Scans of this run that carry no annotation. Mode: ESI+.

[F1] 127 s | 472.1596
472.1586:100 470.1429:13 469.2373:2 469.1254:2 468.2336:5 413.2640:2 397.0503:2 359.0937:2 358.0906:9 356.0760:3 342.0961:2 341.0874:2 331.0996:6 330.0963:33 329.0879:6 328.0797:6 315.0734:8 314.1011:7 312.0846:3 301.0908:2 300.0858:5 285.0948:3 284.0906:17 282.0763:1 274.1073:1 256.0975:3 254.0819:1 249.0365:9 248.0536:2 231.1118:3 222.0746:1 208.0596:2 195.0269:2 194.0451:1 179.0343:4 131.1164:3

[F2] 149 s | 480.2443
480.2437:100 478.2306:1 445.1710:2 293.1208:1 292.1171:6 266.1291:1 265.1260:5 264.1226:33 222.0760:2 209.0632:5 208.0601:43 197.0633:2 196.0601:23 194.0445:1 189.1343:2 180.0365:1 179.0332:8 151.0394:1 131.1177:1 130.0853:1

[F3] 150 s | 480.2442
480.2436:100 478.2299:2 478.1131:1 477.1456:1 445.1704:1 443.1189:1 316.0782:1 293.1203:1 292.1173:6 265.1260:5 264.1222:32 222.0756:2 209.0638:4 208.0597:42 197.0621:2 196.0597:20 194.0442:2 193.0581:1 189.1339:3 179.0332:9 172.1071:1 153.0535:1 151.0392:1 131.1175:3 130.0846:1 122.0806:1 112.0861:1 110.0703:1

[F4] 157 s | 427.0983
427.0993:65 425.0817:7 424.0990:10 423.1411:4 412.1481:3 411.1029:3 411.0652:3 406.0873:4 397.0502:8 396.0749:17 395.0729:70 393.0573:3 379.0431:4 361.1042:4 294.0979:4 293.1191:10 292.1172:35 278.1016:6 266.0654:6 265.1254:15 264.1225:100 251.1118:4 250.1066:23 250.0696:4 248.0540:6 222.0760:8 220.0613:3 209.0613:4 208.0605:39 196.0600:29 194.0441:4 184.0724:3 179.0335:34 167.0308:4 151.0386:9 101.0596:5

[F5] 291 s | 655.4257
655.4258:100 476.3470:1 364.2810:1 208.1069:1 114.0562:1 112.0865:11 97.0767:1

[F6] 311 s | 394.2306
394.2302:100 350.9857:4 338.1674:3 336.1527:4 333.1660:1 326.1698:3 326.1058:2 323.1413:1 322.1382:3 317.1908:1 311.1561:3 310.1363:4 309.1285:8 302.1659:2 296.1212:1 294.1064:2 269.0915:2 268.0928:4 262.1164:1 261.1242:1 260.1209:13 253.0789:5 241.0676:1 233.0918:1 232.0907:4 227.0630:2 209.0043:2 176.9883:2 167.0328:5 158.9620:1 150.0260:4 149.0229:63 131.0018:1 121.0274:2 120.9885:2 98.9832:9

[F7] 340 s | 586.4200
586.4200:100 584.4016:5 583.3911:1 583.3256:2 582.3213:3 524.2021:1 459.3341:1 424.3415:1 422.3244:2 409.2753:1 392.2810:2 330.2985:1 324.1923:1 321.2988:6 320.2943:31 319.3105:1 251.1093:2 250.1064:10 236.0904:2 209.0631:2 208.0600:16 181.0495:1 180.0653:1 179.0310:1 172.0586:1 158.9627:2 152.0337:1 137.1311:2 136.0599:1 126.0534:2 121.1004:2 120.9875:1 114.0556:1 109.1002:2 97.1044:1 95.0859:3

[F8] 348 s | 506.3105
506.3090:100 476.2966:3 475.2890:3 474.2830:6 459.2880:1 458.2876:2 456.2748:2 440.2762:1 438.2628:3 428.2777:2 268.0806:2 250.0686:2 246.0771:1 238.0703:5 236.0543:10 222.0748:2 220.0598:2 209.0634:3 209.0434:3 208.0598:37 196.0599:9 195.0485:1 195.0296:2 194.0438:20 184.0726:2 181.0495:3 180.0371:3 179.0338:24 178.0501:2 166.0497:1 158.9637:4 153.0553:2 151.0387:4 119.0853:1 104.1058:2 95.0853:4

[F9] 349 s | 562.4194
562.4195:100 560.4023:1 544.4078:1 380.2776:1 307.1642:1 297.2968:8 296.2939:41 251.1101:1 250.1070:10 209.0631:2 208.0600:14 181.0492:2 179.0328:3 123.1164:1 109.1009:2 95.0854:2

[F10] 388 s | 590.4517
590.4507:100 588.4330:2 588.3113:2 587.4214:3 586.4188:7 572.4404:1 325.3289:7 324.3251:37 307.1643:1 251.1084:2 250.1068:9 236.0905:3 209.0630:2 208.0600:14 181.0487:2 179.0335:2 112.1118:2 109.1010:1 104.1065:2 95.0852:1

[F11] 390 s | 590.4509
590.4507:100 588.4332:1 588.3113:1 586.4196:2 338.3399:2 325.3284:2 324.3249:11 250.1069:3 237.0946:6 236.0912:45 209.0630:5 208.0598:47 179.0334:6

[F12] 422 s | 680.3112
680.3099:2 676.2664:2 608.3339:2 607.3306:5 546.3412:5 545.3393:32 544.3359:100 542.3210:3 486.2636:6 485.2627:18 339.2882:7 146.9817:10 104.1067:33

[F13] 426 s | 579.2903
576.2736:2 518.3189:3 303.1455:3 302.1430:15 301.1404:100 104.1062:2

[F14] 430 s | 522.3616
520.3372:7 519.3223:2 518.3201:5 505.3466:3 504.3427:10 459.2477:2 185.0760:5 184.0726:100 166.0621:4 124.9993:32 105.1097:5 104.1065:90 98.9836:3

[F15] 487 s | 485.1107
485.1112:100 483.2957:1 483.2443:1 482.3197:1 481.3663:1 481.2620:1 465.3783:1 425.2012:1 367.1486:1 355.1508:1 315.1790:1 313.2739:1 301.0583:1 300.0662:1 298.0837:1 286.9728:1 283.1757:3 268.8170:1 227.0428:1 226.0426:1 225.0615:1 224.0635:1 223.0639:2 184.8895:1 177.1110:1 167.0553:1 158.9638:1 148.9824:1 133.0845:1 129.9874:1 120.9867:2

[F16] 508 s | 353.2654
353.2654:100 351.2689:7 351.2495:8 351.2165:1 351.1826:1 350.7586:1 350.2648:16 335.2924:1 311.1229:1 310.3088:1 305.2641:7 305.2438:3 304.2615:14 293.2085:1 292.2591:1 239.0041:1 233.0751:1 220.0211:1 218.9824:2 209.0063:1 193.1353:1 184.8886:4 166.9842:1 158.9630:6 154.1223:1 152.0957:1 149.0210:1 148.9843:1 137.0201:1 131.0011:2 120.9869:11 119.9454:1 109.1000:2 109.0519:1 107.9662:1 107.0688:1

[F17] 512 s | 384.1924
384.1923:100 382.2947:4 381.2365:3 364.2856:4 346.2708:2 343.0769:3 324.3192:3 322.2687:2 277.1013:2 273.0699:4 272.0677:25 268.9535:2 262.9707:2 246.9711:3 246.9317:2 246.0882:2 228.0793:2 218.9838:3 213.8870:2 212.8834:3 209.0059:3 200.8618:3 184.8857:5 177.0105:2 158.9644:8 137.0584:3 126.0538:3 124.0476:2 120.9862:52 119.9628:2 119.0521:2 116.9857:2 115.0369:3 114.0540:10 107.9665:11 98.0605:4

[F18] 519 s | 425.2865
425.2859:100 423.3730:1 423.3079:1 423.2719:2 423.2261:1 422.2347:1 421.2841:1 410.4360:2 393.2434:1 385.1934:1 384.1898:2 363.2900:2 343.2718:1 342.2673:2 341.2658:3 315.1183:1 313.2735:1 301.1425:2 287.0385:1 286.9705:3 274.9033:1 252.9252:1 242.8494:1 220.9336:1 218.9856:1 212.8843:1 185.8871:1 184.8880:3 158.9628:1 155.0097:2 133.0846:1 130.9999:2 120.9866:26 101.0605:1 99.0409:1 95.0485:1

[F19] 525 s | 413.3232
413.3225:100 410.4720:1 316.9809:1 301.1399:1 274.0334:1 273.0277:8 218.9840:1 195.1220:1 184.8878:1 158.9636:2 120.9870:5 115.0372:1 107.9661:1

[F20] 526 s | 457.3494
457.3487:100 455.3347:1 455.3069:1 455.2729:1 455.2140:5 455.1894:2 454.2830:1 438.2089:1 437.2063:3 436.3707:1 417.1969:1 415.1936:1 414.2690:1 414.1877:4 413.2650:4 413.1855:18 399.1807:1 398.2441:1 363.3146:1 339.2883:1 320.8582:1 313.2728:2 301.1376:1 286.9758:1 283.2630:1 273.0295:2 256.9610:3 239.1216:1 184.8881:3 178.8801:1 158.9626:1 148.9971:2 133.0854:1 121.9897:1 120.9868:15 115.0362:1

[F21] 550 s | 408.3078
406.3276:100 406.2921:6 405.2957:6 405.1758:12 362.3305:5 361.3247:17 360.3231:41 340.1621:10 339.1573:59 266.1742:19 251.1812:15 250.1771:73 236.1617:40 222.9134:8 221.1740:11 220.1670:11 206.1495:14 192.1357:13 184.8884:10 178.1206:20 165.0170:8 164.1040:11 158.9626:19 150.0881:12 136.9620:13 136.0738:16 132.9870:5 129.9879:11 124.0380:5 122.0572:8 120.9867:36 118.9715:6 108.0421:5 107.9652:5 98.9838:6 95.0342:5

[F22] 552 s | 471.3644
471.3637:100 469.4442:1 469.3424:2 469.3120:2 469.2891:2 469.2576:1 468.4345:2 467.3467:1 467.2769:1 429.2781:1 413.2642:4 368.3463:1 365.1119:1 358.8842:1 340.1626:1 339.1565:10 327.0750:1 312.2953:1 290.9006:1 265.9618:1 240.1527:1 239.1467:1 222.9112:1 184.8882:2 177.1102:1 158.9628:3 140.0693:2 136.9605:1 133.0854:1 133.0344:1 132.9861:1 129.9876:3 120.9872:4 115.0364:1 107.9664:1 104.1057:1

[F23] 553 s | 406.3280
406.3279:100 362.3296:2 361.3257:14 360.3225:59 339.1574:3 250.1770:2 236.1615:1 222.9133:1 129.9869:1 120.9863:2

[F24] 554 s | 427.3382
427.3379:100 425.3254:2 425.3069:1 425.2134:3 423.3039:2 389.2086:2 385.2300:1 371.1601:2 365.1910:1 359.2127:1 358.1528:1 357.1448:3 339.1575:4 338.3412:5 324.3252:2 318.9242:1 313.2738:1 311.2924:1 309.2769:2 299.1624:1 294.9363:2 290.8995:1 286.9729:1 282.8868:2 276.8985:1 273.0291:1 256.9543:1 226.9507:4 201.8832:1 184.8884:4 158.9635:23 149.1333:1 136.9604:1 129.9992:1 129.9563:1 120.9867:12

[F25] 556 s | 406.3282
406.3284:100 361.3266:13 360.3231:53 339.1574:3 250.1751:1 222.9123:1 158.9637:2 135.0028:1 129.9861:1 120.9867:2

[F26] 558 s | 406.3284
406.3279:100 361.3254:10 360.3225:55 339.1557:3 224.9064:2 222.9132:3 195.1205:2 184.8896:2 136.9604:1 135.0023:1 129.9877:2 120.9868:5

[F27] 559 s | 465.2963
465.2980:20 463.3289:4 463.3007:5 463.2827:6 462.2953:4 449.3823:9 448.2875:3 434.3023:5 433.3023:32 432.2989:100 418.2777:7 417.2751:16 407.3271:4 406.3276:4 392.2302:11 391.2227:20 390.2124:4 377.2824:3 372.8984:4 352.1639:3 350.8732:3 339.1572:8 335.1590:5 325.9818:6 282.8854:11 256.9617:4 185.8881:3 184.8892:12 158.9624:8 136.9612:4 135.0005:4 133.0849:5 129.9872:4 128.9537:3 120.9864:52 107.9671:4

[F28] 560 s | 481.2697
481.2691:31 479.4446:5 479.3390:6 479.2733:8 479.2124:10 478.3144:17 477.3187:5 477.1963:5 450.2749:9 449.2747:30 448.2729:100 441.3317:4 436.3766:4 435.3654:19 423.3763:6 408.2018:6 407.1982:16 345.2025:4 341.1546:4 339.1553:25 316.9853:5 313.2713:5 286.9713:16 256.9625:12 239.1474:4 184.8880:9 182.8941:4 175.0329:4 158.9637:9 140.0685:8 136.9597:10 133.0345:4 129.9872:6 120.9867:57 118.9719:4 112.9595:5

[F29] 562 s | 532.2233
532.2238:38 530.4062:3 530.3720:8 529.4454:2 529.4055:10 529.3694:16 528.4307:2 405.3174:4 404.3127:13 376.3170:9 361.3259:4 360.3221:29 359.3107:25 358.3072:100 350.8710:3 339.1574:2 336.3244:3 330.9966:3 324.9476:3 286.9708:4 257.9640:2 256.9610:24 188.9745:4 184.8896:5 158.9635:7 140.0679:2 129.9871:3 120.9866:62 107.9666:2 95.0854:4

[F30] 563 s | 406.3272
406.3280:100 404.3500:1 403.3611:1 362.3323:1 361.3262:11 360.3227:56 358.8864:1 339.1581:4 290.8986:2 250.1771:2 248.9690:1 224.9059:1 222.9125:4 221.1730:1 184.8886:4 158.9633:3 136.9611:4 135.0022:1 132.9870:2 129.9872:3 120.9865:6

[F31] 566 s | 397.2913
397.2916:100 395.3104:1 395.2537:2 395.1676:1 395.1101:1 394.3001:1 394.2550:5 357.1432:1 349.2322:1 348.2497:2 339.1589:1 330.9842:1 302.2443:2 296.2924:1 284.9495:1 282.8867:2 274.9048:1 270.9738:1 219.1745:2 184.8877:2 184.0716:1 166.9824:1 158.9641:4 140.0705:1 136.9604:1 135.0034:1 132.9884:1 128.9532:1 128.0696:1 121.9893:1 120.9867:11 119.0839:1 118.9709:1 115.0363:1 107.9662:1 107.0473:1

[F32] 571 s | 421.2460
421.2483:31 419.3482:4 419.3111:7 419.2715:3 419.1971:3 417.2426:3 383.1822:3 350.8687:3 341.2669:3 339.1559:4 310.1236:11 309.1219:47 294.9365:3 286.9720:21 284.9589:4 284.8102:4 283.8874:3 282.8873:10 256.9610:8 242.8497:4 226.9505:10 218.9846:12 216.9226:8 198.0016:3 196.9969:69 188.9757:3 185.8914:3 184.8880:8 158.9623:17 149.0268:4 148.9831:3 128.9521:5 123.1165:3 121.9896:4 120.9867:100 107.9666:4

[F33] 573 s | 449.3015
449.3011:74 447.3813:4 447.3417:4 447.2862:56 446.3311:10 445.3278:24 411.2511:4 395.2429:3 394.2408:18 393.2377:100 392.2314:84 386.2385:9 385.2326:7 384.1876:3 383.1823:18 378.2101:7 377.2087:14 338.1791:4 337.1761:35 316.9819:8 311.1254:4 307.1869:6 286.9739:4 256.9598:10 218.9841:6 216.9205:3 184.8881:9 175.9544:4 175.0350:9 174.9360:8 158.9640:11 136.9593:6 121.9903:3 120.9867:96 107.9663:23 106.9510:6

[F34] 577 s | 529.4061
529.4056:100 527.4246:2 527.3919:1 527.3527:1 527.3260:1 525.4116:1 525.3748:1 509.4271:1 508.4268:1 392.9368:1 360.3246:1 358.3067:4 327.1983:1 325.9838:1 324.9475:1 320.8627:1 316.9851:1 295.9684:1 286.9715:2 283.1732:1 257.9651:1 256.9618:19 255.9321:1 226.9527:2 185.8886:1 184.8883:4 161.0181:1 158.9640:1 129.9865:2 123.9412:1 122.9919:1 121.9914:1 120.9869:33

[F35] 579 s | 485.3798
485.3796:100 483.4591:1 483.3642:2 483.3081:1 483.2790:1 482.3651:4 481.3624:6 481.2288:2 448.2758:1 447.2854:5 413.2648:1 377.2014:1 350.8717:1 316.9810:1 313.2717:1 293.1053:1 286.9706:1 284.9120:1 283.0884:1 282.8852:1 281.9351:1 256.9617:1 226.9519:3 218.9848:1 199.0058:1 184.8876:3 173.1544:1 168.8952:1 158.9632:3 155.0714:1 148.9831:1 129.9874:2 128.9523:1 120.9871:11 117.0928:1 107.9669:1

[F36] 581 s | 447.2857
447.2859:100 445.3647:1 445.3274:3 445.2925:3 445.2317:2 443.3598:2 443.3327:6 394.2467:1 393.2391:5 392.2332:5 385.2316:3 383.1858:2 377.2069:2 337.1748:2 311.1241:1 310.8810:1 309.0359:1 294.9362:1 282.8839:3 256.9622:1 246.9299:1 243.9404:3 242.9273:3 227.9832:1 226.9568:1 184.8892:3 177.0136:1 175.9535:1 175.0326:2 174.9375:3 158.9642:4 148.9818:1 129.9870:2 120.9869:10 107.9668:5 106.9502:1

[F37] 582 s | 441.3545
441.3535:100 439.3193:11 439.2979:2 438.3315:7 437.3324:2 385.2268:1 383.1826:2 377.2087:2 369.2953:2 357.1461:1 320.8634:2 305.1440:1 304.8914:1 286.9725:3 284.9478:3 284.8852:1 282.8849:1 256.9588:1 237.9682:1 237.0500:1 218.9871:1 184.8868:2 178.9933:1 175.0336:1 162.9059:1 158.9636:6 154.9823:1 142.9691:1 136.9606:4 129.9873:1 121.9899:1 120.9868:15 115.0360:1 107.9667:3 96.9216:1 95.0862:1

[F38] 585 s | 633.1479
633.1482:100 631.6001:1 631.4787:1 631.4379:1 631.1123:1 630.5932:1 448.8677:1 430.9118:1 429.2932:1 427.2083:1 374.0994:1 373.0983:1 372.1009:1 371.1015:1 362.9252:2 357.0673:1 355.0712:1 299.0609:1 295.9709:1 294.9391:2 286.9731:1 281.0494:1 256.9601:1 255.2318:1 226.9512:3 223.0640:1 184.8883:3 158.9640:1 135.0014:1 132.9870:1 120.9868:10

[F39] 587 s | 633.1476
633.1480:100 631.5991:2 631.4744:1 631.4397:2 631.1104:3 630.5927:4 630.4797:1 630.3672:1 629.4661:2 628.5751:1 591.4539:1 498.8997:1 430.9113:3 428.2112:2 427.2094:6 380.8841:1 372.1014:1 371.1010:1 362.9246:3 358.8857:1 356.0682:1 316.9813:2 300.9903:1 295.9719:3 294.9379:5 287.9780:1 286.9710:2 256.9621:4 226.9517:6 184.8886:6 158.9640:7 142.9383:1 136.9600:2 135.0029:1 128.9528:2 120.9864:24

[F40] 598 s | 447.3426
447.3427:100 445.3212:2 445.2726:2 444.4032:1 444.3372:2 444.2439:1 443.3325:4 393.2397:2 392.2313:2 391.2228:2 383.1907:1 370.3022:2 369.2958:10 311.9463:1 311.1270:1 311.0083:1 310.8820:1 282.8849:2 256.9638:2 246.9331:2 243.9413:4 242.9244:5 226.9513:4 218.9832:1 184.8885:5 175.0343:2 174.9384:3 158.9638:8 148.9821:1 136.9595:1 135.0025:1 129.9875:2 128.9530:1 120.9866:20 107.9658:5 106.9502:2

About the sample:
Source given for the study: culture-fungus
Instrument: maXis
Method: maXis QTOF LC-MS
Medium: rice
Material: fungal culture extract on rice medium
Data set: Deep Sea Marine Fungus VLC Fractions
Keywords: Fungus, Marine, Solid media, Extracts
